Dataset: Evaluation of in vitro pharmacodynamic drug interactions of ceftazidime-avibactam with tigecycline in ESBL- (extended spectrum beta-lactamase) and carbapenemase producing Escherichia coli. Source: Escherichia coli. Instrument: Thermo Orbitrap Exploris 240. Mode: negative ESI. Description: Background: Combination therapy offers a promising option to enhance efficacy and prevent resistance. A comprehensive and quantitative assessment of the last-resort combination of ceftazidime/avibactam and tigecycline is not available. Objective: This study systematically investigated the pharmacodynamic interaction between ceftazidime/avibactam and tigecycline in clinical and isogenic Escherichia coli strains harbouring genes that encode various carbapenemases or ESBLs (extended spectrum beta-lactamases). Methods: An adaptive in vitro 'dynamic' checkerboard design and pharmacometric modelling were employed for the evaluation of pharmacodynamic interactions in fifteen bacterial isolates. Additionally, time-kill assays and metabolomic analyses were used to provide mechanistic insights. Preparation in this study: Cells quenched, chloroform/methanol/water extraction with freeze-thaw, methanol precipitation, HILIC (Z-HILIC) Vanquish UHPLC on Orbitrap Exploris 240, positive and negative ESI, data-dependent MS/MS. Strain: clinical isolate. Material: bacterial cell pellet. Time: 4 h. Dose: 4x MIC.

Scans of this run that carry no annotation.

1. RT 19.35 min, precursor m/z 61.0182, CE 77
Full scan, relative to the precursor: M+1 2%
[60.9933, 2],[61.0182, 100]

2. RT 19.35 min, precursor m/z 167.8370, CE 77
[65.9929, 5],[132.8682, 100],[139.0570, 4],[167.8374, 14]

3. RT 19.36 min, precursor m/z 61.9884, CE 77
[45.9936, 7],[61.9885, 100]

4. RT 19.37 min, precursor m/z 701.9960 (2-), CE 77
[152.9965, 19],[214.5572, 9],[220.5086, 11],[255.2339, 100],[267.2332, 53],[281.2496, 63],[282.2528, 23],[289.6147, 10],[344.4771, 10],[800.1103, 11]

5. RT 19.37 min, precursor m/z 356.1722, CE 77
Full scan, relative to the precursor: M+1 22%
[102.9126, 89],[113.7031, 93],[196.7173, 90],[201.7699, 92],[242.9736, 100],[271.6805, 98]

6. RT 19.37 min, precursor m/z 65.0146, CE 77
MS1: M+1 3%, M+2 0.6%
[64.0068, 2],[65.0147, 100]

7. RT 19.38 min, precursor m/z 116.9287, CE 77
[90.0098, 3],[99.9260, 31],[116.9288, 100]

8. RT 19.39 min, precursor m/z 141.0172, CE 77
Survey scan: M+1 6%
[59.0139, 100]

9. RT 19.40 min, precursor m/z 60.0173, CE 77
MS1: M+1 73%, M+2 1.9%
[59.9855, 1],[60.0173, 100]

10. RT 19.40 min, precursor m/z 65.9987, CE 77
[51.7544, 8],[59.5215, 8],[65.9986, 100]

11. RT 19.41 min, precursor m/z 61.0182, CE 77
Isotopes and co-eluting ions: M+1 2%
[60.9934, 2],[61.0182, 100]

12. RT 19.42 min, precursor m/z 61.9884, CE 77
[45.9936, 6],[61.9885, 100]

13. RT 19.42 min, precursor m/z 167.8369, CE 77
[47.9883, 5],[80.0064, 5],[132.8682, 100],[167.8371, 16]

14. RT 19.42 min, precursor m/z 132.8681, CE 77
[41.0148, 5],[65.0146, 23],[91.0307, 9],[92.0261, 5],[106.0416, 8],[117.0180, 5],[132.8682, 100]

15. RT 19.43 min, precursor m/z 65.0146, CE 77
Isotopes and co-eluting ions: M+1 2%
[64.0068, 3],[65.0147, 100]

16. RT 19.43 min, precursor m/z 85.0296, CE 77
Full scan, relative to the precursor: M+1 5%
[42.0923, 20],[85.0296, 100]

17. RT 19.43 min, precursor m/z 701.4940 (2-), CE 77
[152.9958, 15],[162.7294, 14],[183.8659, 14],[255.2332, 80],[281.2482, 100],[282.2519, 24],[916.7746, 16]

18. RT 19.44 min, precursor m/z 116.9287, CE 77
[90.0099, 3],[99.9260, 37],[116.9287, 100]

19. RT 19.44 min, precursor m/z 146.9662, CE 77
[41.0146, 11],[42.9902, 5],[55.9665, 5],[61.9885, 100],[105.0464, 7],[120.0576, 8],[129.8286, 6]

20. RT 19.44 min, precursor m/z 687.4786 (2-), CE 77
[217.1244, 18],[253.2180, 73],[255.2333, 100],[281.2488, 62],[378.2007, 15],[458.4585, 17],[546.5707, 18],[589.6001, 18],[1090.7018, 17],[1124.6843, 16]

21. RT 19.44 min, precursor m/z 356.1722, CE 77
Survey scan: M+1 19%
[83.9795, 83],[136.8475, 100]

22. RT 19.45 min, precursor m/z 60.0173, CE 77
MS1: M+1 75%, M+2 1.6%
[59.9855, 2],[60.0173, 100]

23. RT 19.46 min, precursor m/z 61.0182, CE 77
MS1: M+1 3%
[60.9933, 1],[61.0182, 100]

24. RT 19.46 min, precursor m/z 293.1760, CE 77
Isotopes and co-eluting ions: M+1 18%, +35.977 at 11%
[71.0141, 7],[96.9603, 5],[192.1158, 7],[220.1471, 56],[221.1550, 100],[236.1058, 60],[274.8808, 4],[293.1780, 5]

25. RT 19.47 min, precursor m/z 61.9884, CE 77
[45.9936, 7],[61.9885, 100]

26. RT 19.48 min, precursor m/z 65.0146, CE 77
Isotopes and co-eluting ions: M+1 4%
[64.0069, 4],[65.0147, 100]

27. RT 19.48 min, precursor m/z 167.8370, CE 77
[40.6441, 5],[40.6464, 6],[41.2300, 5],[48.7752, 5],[62.4656, 5],[65.3442, 6],[66.6033, 6],[76.6731, 6],[90.7636, 6],[97.3505, 6],[132.8680, 100],[167.8376, 13]

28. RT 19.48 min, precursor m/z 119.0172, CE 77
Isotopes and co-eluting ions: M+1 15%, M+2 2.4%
[59.9674, 9],[60.9750, 15],[66.9164, 3],[76.9702, 58],[94.9809, 4],[101.0068, 4],[119.0172, 100]

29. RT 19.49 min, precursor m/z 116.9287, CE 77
[99.9261, 30],[116.9288, 100]

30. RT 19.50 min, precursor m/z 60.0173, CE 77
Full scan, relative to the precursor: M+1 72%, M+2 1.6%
[59.9855, 2],[60.0173, 100]

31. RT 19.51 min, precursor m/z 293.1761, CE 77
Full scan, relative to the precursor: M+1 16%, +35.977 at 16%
[71.0138, 6],[96.9602, 4],[192.1157, 6],[220.1472, 47],[221.1551, 100],[236.1057, 66],[274.8828, 3],[293.1801, 8]

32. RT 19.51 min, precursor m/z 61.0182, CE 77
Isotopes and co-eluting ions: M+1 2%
[48.0583, 1],[61.0182, 100]

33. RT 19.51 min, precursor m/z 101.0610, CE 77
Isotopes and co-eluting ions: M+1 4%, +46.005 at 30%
[101.0612, 100]

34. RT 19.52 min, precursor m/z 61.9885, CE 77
[45.9936, 7],[61.9885, 100]

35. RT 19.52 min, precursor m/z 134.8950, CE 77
[99.9256, 14],[134.8950, 100]

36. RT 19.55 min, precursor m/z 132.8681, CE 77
[41.0148, 5],[65.0147, 21],[84.0794, 5],[91.0307, 9],[106.0416, 11],[132.8680, 100]

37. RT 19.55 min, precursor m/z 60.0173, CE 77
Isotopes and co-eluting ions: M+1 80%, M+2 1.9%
[59.9855, 2],[60.0173, 100]

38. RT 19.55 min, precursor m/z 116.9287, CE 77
[90.0099, 2],[99.9259, 39],[116.9287, 100]

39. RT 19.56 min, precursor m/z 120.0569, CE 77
[41.0144, 7],[61.9885, 42],[120.0569, 100]

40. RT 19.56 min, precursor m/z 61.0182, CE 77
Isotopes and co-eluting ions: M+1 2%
[60.9932, 2],[61.0182, 100]

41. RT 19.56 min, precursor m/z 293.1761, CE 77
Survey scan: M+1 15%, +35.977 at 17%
[71.0141, 6],[96.9604, 4],[192.1150, 7],[220.1471, 50],[221.1549, 100],[236.1057, 60],[274.8813, 3],[293.1801, 3]

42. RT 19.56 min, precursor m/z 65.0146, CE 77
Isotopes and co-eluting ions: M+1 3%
[64.0068, 2],[65.0147, 100]

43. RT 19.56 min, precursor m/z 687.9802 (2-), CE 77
[152.9955, 20],[174.7370, 11],[253.2167, 70],[255.2328, 100],[256.2377, 17],[267.2340, 18],[281.2494, 51],[284.4409, 13],[310.3799, 11],[1309.8168, 14]

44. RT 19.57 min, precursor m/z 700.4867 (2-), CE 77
[152.9972, 18],[194.3050, 11],[253.2182, 20],[255.2315, 78],[280.0556, 10],[281.2491, 100],[282.2514, 16],[362.9674, 13]

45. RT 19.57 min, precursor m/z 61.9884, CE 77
[45.9936, 7],[61.9885, 100]

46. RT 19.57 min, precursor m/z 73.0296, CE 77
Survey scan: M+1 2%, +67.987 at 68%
[49.1141, 3],[73.0296, 100]

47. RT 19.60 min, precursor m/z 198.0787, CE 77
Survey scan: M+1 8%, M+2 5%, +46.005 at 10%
[121.0193, 38],[156.0562, 48],[171.0684, 100],[179.9847, 60],[198.0804, 81]

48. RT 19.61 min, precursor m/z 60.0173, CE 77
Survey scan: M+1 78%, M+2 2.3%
[59.9854, 2],[60.0173, 100]

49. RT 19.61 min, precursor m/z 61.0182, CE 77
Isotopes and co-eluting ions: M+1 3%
[60.9933, 2],[61.0182, 100]

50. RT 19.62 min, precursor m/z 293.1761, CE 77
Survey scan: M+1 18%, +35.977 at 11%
[71.0141, 6],[96.9606, 5],[192.1159, 5],[193.1601, 4],[220.1472, 49],[221.1550, 100],[236.1057, 62],[274.8799, 3],[293.1796, 4]

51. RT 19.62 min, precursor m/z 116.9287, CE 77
[48.9771, 1],[90.0099, 4],[99.9259, 33],[111.9576, 1],[116.9287, 100]

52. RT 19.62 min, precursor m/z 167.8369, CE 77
[44.5737, 4],[48.5569, 4],[53.7845, 4],[74.1935, 4],[80.9971, 4],[132.8681, 100],[167.8374, 13]

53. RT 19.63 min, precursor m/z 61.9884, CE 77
[45.9935, 7],[61.9885, 100]

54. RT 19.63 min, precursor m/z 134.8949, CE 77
[65.9985, 4],[93.0463, 3],[99.9260, 14],[134.8948, 100]

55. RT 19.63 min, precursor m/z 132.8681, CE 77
[41.0145, 5],[65.0147, 19],[106.0418, 14],[132.8681, 100]

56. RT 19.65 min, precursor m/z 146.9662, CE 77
[43.8790, 5],[45.2217, 5],[60.4663, 6],[61.9885, 100],[64.4892, 5],[120.0571, 7],[132.1182, 5]

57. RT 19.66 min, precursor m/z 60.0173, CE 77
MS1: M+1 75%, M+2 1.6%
[59.9855, 3],[60.0173, 100]

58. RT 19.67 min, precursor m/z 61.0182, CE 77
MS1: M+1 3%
[60.9931, 2],[61.0182, 100]

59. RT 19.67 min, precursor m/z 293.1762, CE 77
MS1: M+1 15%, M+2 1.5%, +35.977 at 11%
[71.0140, 6],[96.9603, 5],[192.1163, 7],[218.0948, 3],[220.1472, 58],[221.1550, 100],[236.1056, 57],[274.8820, 4],[293.1796, 5]

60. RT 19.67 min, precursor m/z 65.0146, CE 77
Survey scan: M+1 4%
[64.0069, 3],[65.0147, 100]
